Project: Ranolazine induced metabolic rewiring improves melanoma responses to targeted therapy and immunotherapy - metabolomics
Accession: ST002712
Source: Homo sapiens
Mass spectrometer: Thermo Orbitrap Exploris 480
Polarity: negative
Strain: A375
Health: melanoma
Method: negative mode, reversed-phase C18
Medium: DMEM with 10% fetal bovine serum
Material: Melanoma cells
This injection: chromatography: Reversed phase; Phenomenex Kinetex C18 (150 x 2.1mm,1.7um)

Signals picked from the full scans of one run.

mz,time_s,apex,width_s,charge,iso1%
117.929,176,3.1e6,4,-,-
141.017,176,1.3e6,4,-,-
443.242,176,9.7e5,7,1,21
587.339,176,9.6e5,14,-,-
375.293,177,5.9e6,20,1,19
134.895,177,2.0e6,2,-,-
389.309,177,2.7e7,23,-,-
116.929,177,2.9e7,3,-,-
114.934,177,1.5e6,3,-,-
391.262,177,7.7e5,4,1,33
415.307,177,1.3e6,3,1,26
390.313,178,5.9e6,22,-,-
83.025,178,2.8e6,1,1,3
331.264,179,1.2e6,2,1,29
128.010,180,8.7e5,4,-,-
118.927,180,7.6e5,16,-,-
158.939,180,1.8e6,8,-,-
106.041,180,1.8e6,2,-,-
733.503,180,1.7e6,4,1,47
157.052,180,1.3e6,1,-,-
171.068,180,1.3e6,1,-,-
887.566,180,1.8e6,6,1,50
114.934,180,1.4e6,5,-,-
116.929,180,2.5e7,4,1,0
117.929,181,2.7e6,2,-,-
83.025,182,3.4e6,1,-,-
145.052,182,1.9e6,1,-,-
65.015,182,1.1e6,1,-,-
131.036,182,1.1e6,1,-,-
683.417,183,9.0e5,3,1,44
403.307,184,3.9e6,2,1,26
379.262,184,1.8e6,2,1,24
141.017,184,1.5e6,10,1,7
391.306,184,7.7e5,22,-,-
116.929,184,2.2e7,4,-,-
117.929,184,2.4e6,2,-,-
585.510,185,1.5e6,2,1,44
255.233,185,4.9e7,2,1,17
585.528,185,5.7e6,3,1,38
351.221,185,1.5e6,2,1,16
613.541,185,1.3e6,3,1,41
337.236,185,9.7e5,3,1,21
366.269,185,8.8e5,20,-,-
511.473,185,8.3e5,2,1,37
365.265,186,5.1e6,19,-,-
509.362,186,4.4e6,24,1,28
367.262,186,1.8e6,19,1,21
536.381,186,1.4e6,22,-,-
913.581,186,1.3e6,5,1,56
114.934,186,1.1e6,1,-,-
281.249,188,8.5e6,2,1,18
611.544,188,9.7e5,2,1,44
511.359,188,1.5e6,24,-,-
136.892,188,1.1e6,5,-,-
116.929,189,2.0e7,2,-,-
117.929,189,2.2e6,5,-,-
158.939,189,1.9e6,14,-,-
141.017,189,1.3e6,3,-,-
114.934,189,1.1e6,6,-,-
141.017,190,1.5e6,3,-,-
116.929,191,1.9e7,1,-,-
116.929,192,1.5e7,1,-,-
116.929,193,2.1e7,2,-,-
134.895,193,4.4e6,4,-,-
117.929,193,2.5e6,1,-,-
136.892,193,1.5e6,2,-,-
112.986,193,7.9e5,6,-,-
117.929,194,1.9e6,2,-,-
83.025,195,4.1e6,1,1,3
145.052,195,2.2e6,1,-,-
131.036,195,2.2e6,1,-,-
65.015,195,1.3e6,1,-,-
116.929,196,2.0e7,4,-,-
117.929,196,2.4e6,3,-,-
106.041,197,1.1e6,2,-,-
417.322,198,1.4e8,4,1,25
403.306,198,3.2e7,4,1,25
715.609,198,3.5e6,2,1,46
283.264,198,1.6e6,2,1,20
128.010,198,8.8e5,15,-,-
400.307,198,7.9e5,5,1,26
393.278,199,9.8e7,5,1,23
158.939,199,1.6e6,2,-,-
202.079,199,1.7e6,8,1,15
627.557,200,8.7e5,2,1,41
134.895,200,8.3e5,1,-,-
269.249,200,9.1e5,2,1,19
747.518,201,3.3e7,6,1,45
457.226,201,7.6e6,5,1,25
773.534,201,7.3e6,5,1,44
158.939,201,2.3e6,3,-,-
83.058,201,1.7e6,2,-,-
721.503,201,1.1e6,8,-,-
114.934,201,1.1e6,6,-,-
847.443,201,7.5e5,5,-,-
116.929,201,1.9e7,5,-,-
117.929,201,2.5e6,6,-,-
134.895,202,1.8e6,1,-,-
134.895,202,1.6e6,3,-,-
116.929,204,1.6e7,1,-,-
141.017,204,8.9e5,6,-,-
141.017,206,1.2e6,1,-,-
116.929,206,1.8e7,1,1,0
485.273,206,1.3e6,1,1,33
587.339,206,1.2e6,6,1,36
677.550,206,9.7e5,8,-,-
114.934,207,8.6e5,4,-,-
390.313,207,2.4e6,27,-,-
116.929,209,1.8e7,5,1,0
141.017,209,1.4e6,4,-,-
136.892,209,1.0e6,6,-,-
536.381,211,8.9e5,15,1,33
116.929,212,1.5e7,2,-,-
116.929,213,1.6e7,1,-,-
136.892,213,8.2e5,3,-,-
141.017,214,1.3e6,1,-,-
116.929,215,1.9e7,2,-,-
136.892,215,1.1e6,5,-,-
116.929,216,1.9e7,1,-,-
83.025,216,3.9e6,1,-,-
145.052,216,2.0e6,1,-,-
65.015,216,1.0e6,1,-,-
116.929,218,2.9e7,5,1,0
134.895,219,7.2e6,4,-,-
117.929,219,3.7e6,9,1,7
365.265,219,3.7e6,19,-,-
158.939,219,3.1e6,24,1,2
114.934,219,1.7e6,3,-,-
275.054,219,8.5e5,20,-,-
116.929,219,3.2e7,3,1,0
283.264,219,2.4e7,3,1,19
136.892,219,2.4e6,5,-,-
613.560,219,1.4e6,3,1,38
379.252,219,1.2e6,3,1,16
135.895,219,7.7e5,8,1,4
83.025,221,3.7e6,1,-,-
117.929,221,2.5e6,1,-,-
367.262,221,1.1e6,20,-,-
341.174,221,1.1e6,18,-,-
509.362,221,4.3e6,24,1,31
655.385,221,1.9e6,2,1,39
631.341,221,1.5e6,2,1,39
141.017,222,1.8e6,4,-,-
117.929,223,3.0e6,2,-,-
136.892,223,1.3e6,2,-,-
118.927,223,7.5e5,7,-,-
83.025,225,6.1e6,4,1,4
376.297,225,9.5e5,3,1,12
117.929,225,2.9e6,3,-,-
116.929,226,2.5e7,1,-,-
88.004,226,1.9e6,2,-,-
114.934,226,1.3e6,6,-,-
863.566,226,1.2e6,2,1,52
365.219,226,9.9e5,6,1,12
389.309,226,1.1e7,28,-,-
788.545,226,3.9e6,2,1,48
760.513,226,1.3e6,2,1,37
786.529,226,1.3e6,2,1,43
155.002,226,1.0e6,3,-,-
836.545,226,8.8e5,2,1,46
722.513,226,1.3e6,3,1,46
308.099,226,7.9e5,2,-,-
375.294,227,5.0e6,3,-,-
519.391,227,2.0e6,2,1,33
239.078,227,8.4e5,21,1,10
351.203,227,7.9e5,3,1,15
141.017,227,8.6e6,2,-,-
127.001,227,2.4e6,3,-,-
127.001,228,6.2e6,1,1,3
305.023,228,1.8e6,1,1,9
112.986,228,1.1e6,2,-,-
291.007,228,1.1e6,1,1,8
387.026,228,7.6e5,1,-,-
141.017,228,3.0e7,1,1,4
83.025,228,3.2e6,3,-,-
223.020,228,1.8e6,1,1,7
198.897,229,1.3e6,1,-,-
196.902,229,9.3e5,2,-,-
116.929,229,2.7e6,2,-,-
194.906,229,1.7e6,3,-,-
141.017,230,4.2e6,2,-,-
116.929,232,3.1e6,2,-,-
134.895,233,1.0e6,11,-,-
96.970,233,7.5e5,25,-,-
194.906,234,2.8e6,3,-,-
83.025,234,2.1e6,2,-,-
116.929,234,3.4e6,5,-,-
194.906,236,3.2e6,19,-,-
83.025,236,2.3e6,2,-,-
116.929,236,3.1e6,1,-,-
141.017,237,1.5e6,1,-,-
116.929,242,2.9e6,1,-,-
83.025,244,2.2e6,2,-,-
83.025,246,2.4e6,1,-,-
141.017,246,2.3e6,10,-,-
83.025,247,2.3e6,3,-,-
141.017,249,3.7e6,5,1,4
116.929,249,2.4e6,4,-,-
83.025,249,2.4e6,2,-,-
127.001,249,1.0e6,8,-,-
